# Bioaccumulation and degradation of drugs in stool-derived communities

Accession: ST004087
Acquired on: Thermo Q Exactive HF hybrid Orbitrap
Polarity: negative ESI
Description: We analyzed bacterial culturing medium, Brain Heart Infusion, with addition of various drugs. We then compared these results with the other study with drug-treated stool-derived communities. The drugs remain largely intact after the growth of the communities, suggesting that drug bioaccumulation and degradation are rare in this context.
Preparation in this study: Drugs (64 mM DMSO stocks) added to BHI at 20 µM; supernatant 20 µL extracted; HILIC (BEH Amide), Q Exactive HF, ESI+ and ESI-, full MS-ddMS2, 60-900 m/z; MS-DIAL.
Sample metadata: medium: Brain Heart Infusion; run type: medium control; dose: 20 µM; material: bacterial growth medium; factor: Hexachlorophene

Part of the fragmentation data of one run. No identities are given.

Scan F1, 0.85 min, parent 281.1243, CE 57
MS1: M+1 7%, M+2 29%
VERY STRONG, >70% at m/z 68.766,84.960,101.480,250.184.

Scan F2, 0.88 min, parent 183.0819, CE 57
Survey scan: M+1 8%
VERY STRONG, >70% at m/z 139.092,183.082.

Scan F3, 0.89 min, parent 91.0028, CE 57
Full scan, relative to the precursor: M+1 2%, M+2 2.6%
VERY STRONG, >70% at m/z 50.114,64.870,68.761,82.135,85.194,88.576.

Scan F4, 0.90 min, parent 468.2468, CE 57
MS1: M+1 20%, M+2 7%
VERY STRONG, >70% at m/z 51.757,75.485,131.611,132.127,143.314,173.688,177.184,381.607.

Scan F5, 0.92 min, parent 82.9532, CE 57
VERY STRONG, >70% at m/z 82.953.
MEDIUM, 10-30% at m/z 66.958.
WEAK, <10% at m/z 57.022.

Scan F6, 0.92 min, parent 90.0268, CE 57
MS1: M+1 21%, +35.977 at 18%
VERY STRONG, >70% at m/z 90.027.
WEAK, <10% at m/z 60.459,79.133,84.007.

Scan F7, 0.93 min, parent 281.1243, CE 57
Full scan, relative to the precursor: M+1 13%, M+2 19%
VERY STRONG, >70% at m/z 61.987.
MEDIUM, 10-30% at m/z 57.497,61.488,62.703,84.509,95.430,253.040.

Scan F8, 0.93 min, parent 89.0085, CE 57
VERY STRONG, >70% at m/z 71.013.
STRONG, 30-70% at m/z 87.008.
MEDIUM, 10-30% at m/z 76.556.

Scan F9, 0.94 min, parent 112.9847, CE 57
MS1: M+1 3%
VERY STRONG, >70% at m/z 68.995.

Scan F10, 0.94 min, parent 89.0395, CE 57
VERY STRONG, >70% at m/z 71.013.
STRONG, 30-70% at m/z 68.768,73.717.

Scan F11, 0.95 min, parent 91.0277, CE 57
VERY STRONG, >70% at m/z 91.028.
WEAK, <10% at m/z 50.187,50.701,52.092,55.833,59.370,62.816,63.664,66.355,67.039,68.314,70.954,88.335.

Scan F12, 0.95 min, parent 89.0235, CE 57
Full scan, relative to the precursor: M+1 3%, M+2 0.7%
VERY STRONG, >70% at m/z 89.024.
WEAK, <10% at m/z 52.874.

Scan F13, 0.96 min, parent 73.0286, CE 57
VERY STRONG, >70% at m/z 73.029.
WEAK, <10% at m/z 72.992.

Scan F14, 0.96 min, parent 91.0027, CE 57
VERY STRONG, >70% at m/z 72.054,87.065.

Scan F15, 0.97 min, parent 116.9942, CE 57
VERY STRONG, >70% at m/z 73.029.
WEAK, <10% at m/z 99.008.

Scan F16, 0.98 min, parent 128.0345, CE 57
VERY STRONG, >70% at m/z 128.035.
WEAK, <10% at m/z 73.027.

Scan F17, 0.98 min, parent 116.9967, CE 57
VERY STRONG, >70% at m/z 73.029.
WEAK, <10% at m/z 99.008.

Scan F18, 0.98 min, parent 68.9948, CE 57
VERY STRONG, >70% at m/z 68.995.
WEAK, <10% at m/z 54.034.

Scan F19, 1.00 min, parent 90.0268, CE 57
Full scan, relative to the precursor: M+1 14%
VERY STRONG, >70% at m/z 90.027.
WEAK, <10% at m/z 56.422.

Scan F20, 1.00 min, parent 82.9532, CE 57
VERY STRONG, >70% at m/z 82.953.
MEDIUM, 10-30% at m/z 66.958.
WEAK, <10% at m/z 63.915.

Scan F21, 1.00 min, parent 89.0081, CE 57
VERY STRONG, >70% at m/z 56.822,62.997.

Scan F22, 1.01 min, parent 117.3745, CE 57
VERY STRONG, >70% at m/z 73.029.
MEDIUM, 10-30% at m/z 99.008.

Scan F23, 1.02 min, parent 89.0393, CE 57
VERY STRONG, >70% at m/z 70.596,76.625,79.299,87.008.
STRONG, 30-70% at m/z 52.393,59.860,60.265,68.174.

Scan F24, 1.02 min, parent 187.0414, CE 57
VERY STRONG, >70% at m/z 115.020,187.041.
WEAK, <10% at m/z 71.013.

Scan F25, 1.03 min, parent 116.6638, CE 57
VERY STRONG, >70% at m/z 73.029,88.472.
STRONG, 30-70% at m/z 53.643,68.110.

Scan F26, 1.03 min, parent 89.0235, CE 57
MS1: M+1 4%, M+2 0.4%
VERY STRONG, >70% at m/z 89.024.
WEAK, <10% at m/z 51.292,54.432,59.045,84.503.

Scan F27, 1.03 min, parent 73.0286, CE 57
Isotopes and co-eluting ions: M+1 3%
VERY STRONG, >70% at m/z 73.029.
WEAK, <10% at m/z 59.471,66.786.

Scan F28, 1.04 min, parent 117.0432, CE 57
VERY STRONG, >70% at m/z 73.029.
MEDIUM, 10-30% at m/z 99.008.

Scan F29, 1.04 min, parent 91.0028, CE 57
VERY STRONG, >70% at m/z 51.126,55.600,76.604.

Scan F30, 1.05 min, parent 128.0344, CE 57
VERY STRONG, >70% at m/z 128.034.
WEAK, <10% at m/z 90.700.

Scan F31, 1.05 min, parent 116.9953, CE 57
VERY STRONG, >70% at m/z 73.029.
MEDIUM, 10-30% at m/z 99.008.

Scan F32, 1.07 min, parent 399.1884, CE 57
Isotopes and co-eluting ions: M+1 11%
VERY STRONG, >70% at m/z 130.087.
STRONG, 30-70% at m/z 62.896,75.959,160.150,306.363,352.236.

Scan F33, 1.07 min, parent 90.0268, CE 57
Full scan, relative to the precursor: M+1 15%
VERY STRONG, >70% at m/z 90.027.
WEAK, <10% at m/z 57.417,67.052.

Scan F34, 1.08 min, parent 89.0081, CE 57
VERY STRONG, >70% at m/z 52.340,75.499.

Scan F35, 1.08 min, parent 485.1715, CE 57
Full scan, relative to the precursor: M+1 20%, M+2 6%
VERY STRONG, >70% at m/z 92.748,100.838,190.354,259.076.
STRONG, 30-70% at m/z 50.266,53.247,104.084,104.443.

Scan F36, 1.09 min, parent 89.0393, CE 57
VERY STRONG, >70% at m/z 66.279,71.013,87.008.
STRONG, 30-70% at m/z 53.598.

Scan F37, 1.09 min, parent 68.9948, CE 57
VERY STRONG, >70% at m/z 68.995.
WEAK, <10% at m/z 51.262,54.886.

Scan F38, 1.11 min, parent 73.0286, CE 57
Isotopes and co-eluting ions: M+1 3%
VERY STRONG, >70% at m/z 73.029.
WEAK, <10% at m/z 50.221,65.333,71.019.

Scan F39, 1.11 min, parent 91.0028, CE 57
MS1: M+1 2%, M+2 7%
VERY STRONG, >70% at m/z 51.359,77.297,83.152.

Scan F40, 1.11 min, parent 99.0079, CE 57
VERY STRONG, >70% at m/z 99.008.
STRONG, 30-70% at m/z 97.931,98.955.

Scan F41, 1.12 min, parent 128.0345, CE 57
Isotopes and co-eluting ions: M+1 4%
VERY STRONG, >70% at m/z 128.034.
WEAK, <10% at m/z 50.162,56.437,79.956,83.202,83.460,95.729,107.523,119.440.

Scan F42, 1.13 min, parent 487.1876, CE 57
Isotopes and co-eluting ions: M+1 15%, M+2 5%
VERY STRONG, >70% at m/z 54.996,259.078,435.926.
STRONG, 30-70% at m/z 64.014.

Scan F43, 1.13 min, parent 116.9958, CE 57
VERY STRONG, >70% at m/z 73.029.
WEAK, <10% at m/z 99.008.

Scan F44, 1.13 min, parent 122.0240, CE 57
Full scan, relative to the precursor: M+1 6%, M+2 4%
VERY STRONG, >70% at m/z 122.024.
STRONG, 30-70% at m/z 67.203,74.691,94.891.

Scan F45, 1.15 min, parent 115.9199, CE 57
VERY STRONG, >70% at m/z 99.925,115.920.
WEAK, <10% at m/z 52.076,75.031.

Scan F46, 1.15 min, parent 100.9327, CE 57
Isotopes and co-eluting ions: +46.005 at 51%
VERY STRONG, >70% at m/z 100.932.
STRONG, 30-70% at m/z 53.264,67.492,75.213,75.818.

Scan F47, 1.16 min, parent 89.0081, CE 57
VERY STRONG, >70% at m/z 71.013,87.008.
STRONG, 30-70% at m/z 55.312.

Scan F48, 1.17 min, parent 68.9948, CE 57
VERY STRONG, >70% at m/z 68.995.
WEAK, <10% at m/z 55.124,57.326,64.225.

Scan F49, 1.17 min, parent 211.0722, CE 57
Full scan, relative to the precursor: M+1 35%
VERY STRONG, >70% at m/z 167.082,211.072.
STRONG, 30-70% at m/z 82.960,123.055,137.035,165.030,193.062.
MEDIUM, 10-30% at m/z 139.051,151.051,169.061.

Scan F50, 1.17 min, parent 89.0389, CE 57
VERY STRONG, >70% at m/z 71.013,87.008.
STRONG, 30-70% at m/z 61.037,62.091.

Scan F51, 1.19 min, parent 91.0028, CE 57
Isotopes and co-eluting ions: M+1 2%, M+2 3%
VERY STRONG, >70% at m/z 57.200,66.408,66.745,85.770,87.890.

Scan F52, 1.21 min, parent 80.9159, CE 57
VERY STRONG, >70% at m/z 80.916.
WEAK, <10% at m/z 79.947,80.964.

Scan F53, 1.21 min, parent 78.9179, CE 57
VERY STRONG, >70% at m/z 78.918.
WEAK, <10% at m/z 63.944.

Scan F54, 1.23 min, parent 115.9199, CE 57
VERY STRONG, >70% at m/z 99.925,115.920.
WEAK, <10% at m/z 99.347.

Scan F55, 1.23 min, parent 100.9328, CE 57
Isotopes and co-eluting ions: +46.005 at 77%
VERY STRONG, >70% at m/z 100.933.
STRONG, 30-70% at m/z 52.895,60.063.

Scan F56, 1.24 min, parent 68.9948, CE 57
VERY STRONG, >70% at m/z 68.995.
WEAK, <10% at m/z 65.350.

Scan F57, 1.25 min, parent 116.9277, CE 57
VERY STRONG, >70% at m/z 73.029.
MEDIUM, 10-30% at m/z 99.925,116.928.
WEAK, <10% at m/z 99.008.

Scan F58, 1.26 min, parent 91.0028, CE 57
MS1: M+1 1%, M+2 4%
VERY STRONG, >70% at m/z 52.343,74.292.

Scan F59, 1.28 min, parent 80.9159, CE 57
VERY STRONG, >70% at m/z 80.916.

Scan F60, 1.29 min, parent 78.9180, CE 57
VERY STRONG, >70% at m/z 78.918.
